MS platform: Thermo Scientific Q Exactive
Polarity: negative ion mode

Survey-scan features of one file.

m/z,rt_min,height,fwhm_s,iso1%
505.051,2.66,4.7e4,6,-
248.093,2.66,4.1e4,3,-
179.035,2.67,4.3e5,6,15
211.134,2.67,3.2e5,6,-
241.039,2.67,2.9e5,7,-
225.007,2.67,2.6e5,9,-
281.106,2.67,1.7e5,4,-
431.032,2.67,1.6e5,3,-
215.015,2.67,1.3e5,21,-
257.239,2.67,1.2e5,2,-
537.202,2.67,1.2e5,8,-
92.021,2.67,1.1e5,5,-
317.072,2.67,1.1e5,5,-
215.119,2.67,1.0e5,4,-
191.107,2.67,9.8e4,20,-
433.011,2.67,9.2e4,3,-
352.213,2.67,9.2e4,12,-
219.139,2.67,6.3e4,6,-
119.035,2.67,5.6e4,15,-
99.009,2.67,5.4e4,6,-
448.328,2.67,4.7e4,3,-
311.295,2.68,4.4e5,7,-
265.075,2.68,3.9e5,32,-
521.082,2.68,2.5e5,6,28
267.090,2.68,2.4e5,32,-
431.337,2.68,1.8e5,8,45
150.009,2.68,1.7e5,15,-
167.020,2.68,1.4e5,6,-
302.169,2.68,1.4e5,4,-
253.144,2.68,1.2e5,7,-
91.957,2.68,1.2e5,5,-
498.274,2.68,1.2e5,5,-
436.245,2.68,1.1e5,6,-
463.095,2.68,1.1e5,5,-
93.019,2.68,1.0e5,5,-
449.042,2.68,9.2e4,3,-
529.447,2.68,6.8e4,3,-
112.971,2.68,3.9e4,19,-
539.251,2.69,2.3e5,8,-
400.306,2.69,1.8e5,8,-
501.416,2.69,1.4e5,7,-
523.149,2.69,1.4e5,5,-
137.986,2.69,1.2e5,5,-
467.244,2.69,1.2e5,4,-
142.917,2.69,1.1e5,3,-
140.919,2.69,7.7e4,3,-
156.103,2.69,7.3e4,7,-
302.165,2.69,7.3e4,6,-
209.154,2.69,4.5e4,6,-
300.026,2.70,4.0e5,6,-
454.171,2.70,3.1e5,6,-
389.077,2.70,2.8e5,6,-
360.047,2.70,2.7e5,6,-
715.609,2.70,2.6e5,6,69
456.169,2.70,2.5e5,6,-
597.367,2.70,2.1e5,4,-
421.308,2.70,2.1e5,3,-
368.216,2.70,1.9e5,6,-
252.884,2.70,1.7e5,5,-
253.075,2.70,1.6e5,6,-
457.226,2.70,1.6e5,4,-
271.228,2.70,1.5e5,3,-
224.165,2.70,1.1e5,7,-
249.051,2.70,1.1e5,2,-
397.281,2.70,1.1e5,5,-
451.306,2.70,1.0e5,5,-
722.598,2.70,1.0e5,3,-
497.126,2.70,9.5e4,4,-
524.269,2.70,8.2e4,3,-
237.044,2.70,5.8e4,7,-
119.976,2.70,3.8e4,5,-
257.239,2.71,4.4e5,3,-
723.594,2.71,3.7e5,4,47
401.291,2.71,3.3e5,8,16
404.301,2.71,3.2e5,8,-
412.218,2.71,1.9e5,5,-
361.064,2.71,1.7e5,8,-
127.003,2.71,1.5e5,4,-
524.145,2.71,1.4e5,6,-
415.306,2.71,1.3e5,4,-
136.991,2.71,1.2e5,4,-
393.030,2.71,9.9e4,4,-
240.937,2.71,9.8e4,4,-
95.952,2.71,5.4e4,28,-
569.336,2.72,2.1e5,7,-
269.248,2.72,1.9e5,9,-
237.149,2.72,1.7e5,3,-
100.737,2.72,1.5e5,8,-
300.080,2.72,1.4e5,5,-
156.001,2.72,1.2e5,4,-
401.310,2.72,5.9e4,6,-
77.453,2.72,4.3e4,7,-
115.920,2.73,4.0e5,25,-
358.304,2.73,2.6e5,7,-
515.431,2.73,2.5e5,5,-
110.958,2.73,2.2e5,22,-
694.568,2.73,2.1e5,5,-
421.309,2.73,1.7e5,2,-
443.223,2.73,1.4e5,3,-
411.225,2.73,1.2e5,5,-
393.526,2.73,1.0e5,5,-
250.002,2.73,1.0e5,5,-
791.550,2.73,6.4e4,5,-
227.004,2.73,5.8e4,9,-
352.322,2.73,5.3e4,3,-
243.053,2.74,4.1e5,7,-
372.275,2.74,2.8e5,7,17
373.260,2.74,2.5e5,7,-
666.535,2.74,2.1e5,4,-
357.014,2.74,1.4e5,10,-
120.020,2.74,1.2e5,11,-
496.239,2.74,1.1e5,4,-
268.130,2.74,5.7e4,5,-
365.024,2.74,5.2e4,6,-
97.450,2.74,4.5e4,7,-
376.271,2.74,3.2e5,8,39
479.126,2.74,3.1e5,6,-
418.055,2.74,3.0e5,6,-
429.194,2.74,2.6e5,8,-
283.114,2.74,2.6e5,6,-
395.284,2.74,2.2e5,7,-
130.944,2.74,1.8e5,21,-
214.108,2.74,1.8e5,6,-
613.541,2.74,1.1e5,7,-
136.040,2.74,1.0e5,20,-
379.262,2.74,5.2e4,6,-
92.050,2.74,5.1e4,10,-
146.966,2.75,2.8e5,23,-
116.928,2.75,2.7e5,33,-
164.035,2.75,2.3e5,5,-
75.145,2.75,1.2e5,7,-
192.049,2.75,5.4e4,4,-
84.009,2.75,3.9e4,11,-
330.273,2.76,3.7e5,5,-
511.220,2.76,2.7e5,6,-
375.025,2.76,1.9e5,7,-
660.550,2.76,1.8e5,6,-
227.022,2.76,1.5e5,7,-
488.403,2.76,1.2e5,4,-
412.343,2.76,1.1e5,4,-
333.091,2.76,1.1e5,2,-
510.223,2.76,1.1e5,4,-
316.057,2.76,9.1e4,3,-
405.305,2.76,5.6e4,10,-
243.060,2.76,4.9e4,7,-
134.866,2.77,9.3e4,2,-
80.893,2.77,9.2e4,8,-
217.012,2.77,8.9e4,4,-
209.934,2.77,5.0e4,8,-
317.054,2.77,4.5e4,5,-
76.970,2.78,3.9e5,39,-
297.243,2.78,2.3e5,7,18
470.242,2.78,1.7e5,10,-
407.256,2.78,1.7e5,5,-
743.473,2.78,1.4e5,5,-
493.123,2.78,1.1e5,5,-
279.124,2.79,4.3e5,6,18
432.304,2.79,2.2e5,6,-
371.280,2.79,1.8e5,5,-
771.504,2.79,1.7e5,4,33
495.120,2.79,1.6e5,5,-
132.868,2.79,1.5e5,5,-
476.192,2.79,1.4e5,5,-
163.007,2.79,8.5e4,4,-
315.064,2.79,8.4e4,8,-
269.088,2.79,8.1e4,3,-
241.217,2.79,8.0e4,5,-
300.043,2.79,7.8e4,5,-
472.890,2.79,7.4e4,5,-
180.030,2.79,7.1e4,6,-
122.976,2.79,6.7e4,7,-
445.221,2.79,6.5e4,2,-
159.066,2.79,5.5e4,7,-
315.058,2.80,4.3e5,6,-
457.186,2.80,1.3e5,5,-
132.082,2.80,1.0e5,4,-
146.908,2.80,9.2e4,4,-
199.134,2.80,8.4e4,5,-
169.833,2.80,8.3e4,6,-
100.933,2.80,7.3e4,13,-
293.176,2.80,7.3e4,5,-
433.011,2.80,7.1e4,5,-
176.071,2.80,5.9e4,6,-
197.093,2.80,5.5e4,47,-
275.036,2.80,5.0e4,2,-
208.934,2.81,4.1e5,9,-
461.348,2.81,1.7e5,6,-
163.076,2.81,1.4e5,6,-
210.931,2.81,1.4e5,11,-
145.050,2.81,1.2e5,4,-
403.270,2.81,1.1e5,5,-
203.082,2.81,9.0e4,5,-
250.981,2.81,8.9e4,7,-
459.202,2.81,8.3e4,4,-
123.902,2.81,7.2e4,6,-
451.306,2.81,6.2e4,2,-
103.040,2.81,6.2e4,9,-
209.067,2.81,6.0e4,5,-
385.045,2.81,6.0e4,3,-
119.976,2.81,5.3e4,8,-
135.945,2.81,5.2e4,6,-
150.056,2.81,5.2e4,5,-
161.108,2.81,4.8e4,20,-
158.082,2.81,4.6e4,6,-
417.052,2.82,3.2e5,4,23
333.228,2.82,2.4e5,7,20
238.943,2.82,2.3e5,3,-
165.055,2.82,2.3e5,6,-
149.060,2.82,1.4e5,5,-
132.045,2.82,1.2e5,7,-
206.009,2.82,1.1e5,5,-
232.979,2.82,1.0e5,7,-
200.093,2.82,9.7e4,5,-
222.923,2.82,9.6e4,3,-
409.273,2.82,9.6e4,4,-
224.056,2.82,8.7e4,5,-
301.005,2.82,8.2e4,8,-
133.066,2.82,7.9e4,6,-
192.030,2.82,6.0e4,7,-
299.259,2.82,5.8e4,7,-
473.548,2.82,5.5e4,4,-
126.056,2.82,5.4e4,3,-
185.118,2.82,5.3e4,11,-
169.123,2.82,5.2e4,3,-
452.173,2.82,4.2e4,3,-
498.273,2.82,4.0e4,5,-
255.104,2.83,1.6e5,4,-
421.155,2.83,1.3e5,4,-
373.295,2.83,8.7e4,5,-
235.181,2.83,8.3e4,12,-
114.019,2.83,6.2e4,5,-
476.225,2.83,5.2e4,6,-
141.067,2.83,4.9e4,15,-
286.912,2.83,4.8e4,6,-
116.921,2.83,4.2e4,8,-
393.302,2.83,4.2e4,4,-
126.951,2.83,3.9e4,10,-
182.046,2.84,3.5e5,23,-
445.186,2.84,2.2e5,5,34
167.037,2.84,1.5e5,2,-
448.174,2.84,1.2e5,6,-
385.178,2.84,1.0e5,6,-
196.025,2.84,9.6e4,8,-
158.126,2.84,7.5e4,7,-
145.050,2.84,7.2e4,4,-
138.056,2.84,6.9e4,26,-
436.291,2.84,6.6e4,3,-
163.015,2.84,5.9e4,13,-
99.926,2.84,5.7e4,8,-
465.104,2.84,5.7e4,5,-
98.949,2.84,5.2e4,22,-
255.171,2.84,5.0e4,5,-
269.212,2.84,4.7e4,3,-
119.947,2.84,4.7e4,7,-
213.784,2.84,4.5e4,4,-
185.082,2.84,4.4e4,11,-
150.019,2.84,4.1e4,7,-
423.152,2.84,4.1e4,4,-
169.098,2.85,4.2e5,5,10
467.102,2.85,7.0e4,4,-
454.051,2.85,5.8e4,4,-
355.168,2.85,5.6e4,4,-
141.092,2.85,4.1e4,10,-
142.087,2.86,3.9e5,5,6
96.977,2.87,1.3e5,50,-
119.025,2.87,5.3e4,13,-
177.997,2.87,3.9e4,15,-
218.046,2.88,3.1e5,5,13
94.951,2.88,5.5e4,15,-
183.004,2.88,4.6e4,28,-
136.015,2.89,8.3e4,8,-
150.009,2.89,5.8e4,6,-
151.006,2.89,4.1e4,5,-
226.061,2.90,3.0e5,6,7
405.286,2.90,4.8e4,6,-
491.358,2.91,1.9e5,6,28
336.898,2.91,1.2e5,20,-
136.048,2.91,8.2e4,10,-
157.040,2.91,5.0e4,6,-
108.022,2.91,4.2e4,17,-
136.026,2.92,1.0e5,11,-
107.050,2.92,7.7e4,11,-
241.039,2.93,3.1e5,6,6
129.092,2.93,2.6e5,10,-
114.936,2.93,2.2e5,7,-
195.033,2.93,6.7e4,6,-
389.042,2.93,5.6e4,7,-
301.060,2.93,4.7e4,6,-
242.038,2.94,5.0e4,6,-
466.302,2.94,4.2e4,6,-
217.062,2.95,2.1e5,6,11
189.067,2.96,4.9e4,6,-
106.041,2.97,7.7e4,7,-
122.025,2.97,6.3e4,38,-
181.035,2.97,4.1e4,6,-
155.082,2.98,6.2e4,10,-
100.004,2.98,5.9e4,7,-
128.072,2.98,5.3e4,8,-
90.010,2.98,3.9e4,254,-
380.033,2.99,3.9e4,6,-
146.061,3.00,1.5e5,6,12
139.007,3.00,1.1e5,6,-
219.106,3.00,6.7e4,5,-
311.150,3.02,8.8e4,5,-
272.883,3.02,4.8e4,16,-
345.087,3.03,7.1e4,8,-
514.284,3.03,5.9e4,6,31
885.549,3.03,5.9e4,5,47
139.015,3.03,5.0e4,18,-
209.045,3.04,5.1e4,6,-
158.124,3.05,2.4e5,3,-
157.997,3.07,2.8e5,4,-
766.539,3.07,1.2e5,5,45
158.125,3.08,2.4e5,3,-
251.013,3.08,9.8e4,17,-
206.082,3.08,5.8e4,6,-
166.051,3.08,5.8e4,9,-
108.045,3.08,5.2e4,6,-
762.508,3.08,4.6e4,4,53
150.002,3.09,6.2e4,34,-
183.041,3.09,4.0e4,6,-
134.894,3.10,1.9e5,5,-
159.058,3.10,1.0e5,3,-
242.176,3.10,9.2e4,4,-
181.077,3.10,8.9e4,4,-
136.891,3.10,5.9e4,5,-
160.065,3.10,5.9e4,7,-
119.947,3.10,4.6e4,8,-
248.080,3.10,4.2e4,8,-
158.124,3.11,3.3e5,8,-
167.061,3.11,9.3e4,4,-
84.020,3.11,7.8e4,6,-
71.013,3.11,6.9e4,22,-
120.057,3.11,4.7e4,6,-
132.868,3.11,3.9e4,6,-
208.934,3.12,2.3e5,9,-
92.025,3.12,1.2e5,6,-
250.981,3.12,6.5e4,8,-
235.181,3.12,6.4e4,5,-
171.056,3.12,6.2e4,5,-
117.056,3.12,4.5e4,17,-
172.040,3.13,2.7e5,4,13
85.029,3.13,1.9e5,30,-
406.167,3.13,1.8e5,8,23
241.073,3.13,1.6e5,6,10
93.034,3.13,1.6e5,13,-
137.024,3.13,1.6e5,6,-
313.094,3.13,1.3e5,4,-
149.024,3.13,1.2e5,7,-
242.103,3.13,8.9e4,6,-
210.931,3.13,8.7e4,8,-
239.032,3.13,7.3e4,5,-
167.020,3.13,6.4e4,6,-
868.607,3.13,5.8e4,4,46
242.007,3.13,4.5e4,5,-
140.046,3.13,4.2e4,4,-
204.066,3.13,4.1e4,6,-
149.001,3.14,1.7e5,4,-
91.022,3.14,1.1e5,7,-
222.052,3.14,7.9e4,5,-
94.951,3.14,7.2e4,13,-
286.912,3.14,4.7e4,12,-
170.082,3.14,4.5e4,8,-
224.165,3.15,2.0e5,7,14
127.897,3.15,4.1e4,12,-
113.036,3.15,4.0e4,23,-
96.977,3.16,1.6e5,52,-
135.031,3.17,6.8e4,21,-
190.037,3.17,4.4e4,12,-
123.902,3.18,2.4e5,13,-
313.931,3.18,1.8e5,12,-
94.951,3.18,7.4e4,19,-
227.005,3.18,4.3e4,21,-
188.939,3.18,4.1e4,13,-
105.989,3.19,3.5e5,29,-
278.000,3.19,2.6e5,13,-
194.906,3.19,1.5e5,38,-
125.900,3.19,1.1e5,12,-
174.954,3.19,9.4e4,19,-
236.953,3.19,7.4e4,38,-
148.906,3.19,6.0e4,19,-
162.960,3.19,5.0e4,14,-
166.983,3.20,1.8e5,20,-
125.899,3.20,7.4e4,13,-
320.047,3.20,6.9e4,14,-
105.038,3.20,4.7e4,22,-
215.837,3.20,4.0e4,15,-
146.966,3.21,3.1e5,9,-
232.979,3.22,1.9e5,16,-
221.030,3.22,6.9e4,21,-
119.035,3.22,6.0e4,24,-
176.983,3.22,4.9e4,21,-
178.983,3.22,3.9e4,24,-
99.006,3.23,2.8e5,18,-
232.924,3.23,1.3e5,17,-
194.940,3.23,7.2e4,23,-
310.902,3.23,5.2e4,19,-
196.994,3.24,4.2e5,22,4
155.947,3.24,7.2e4,18,-
292.891,3.24,4.1e4,16,-
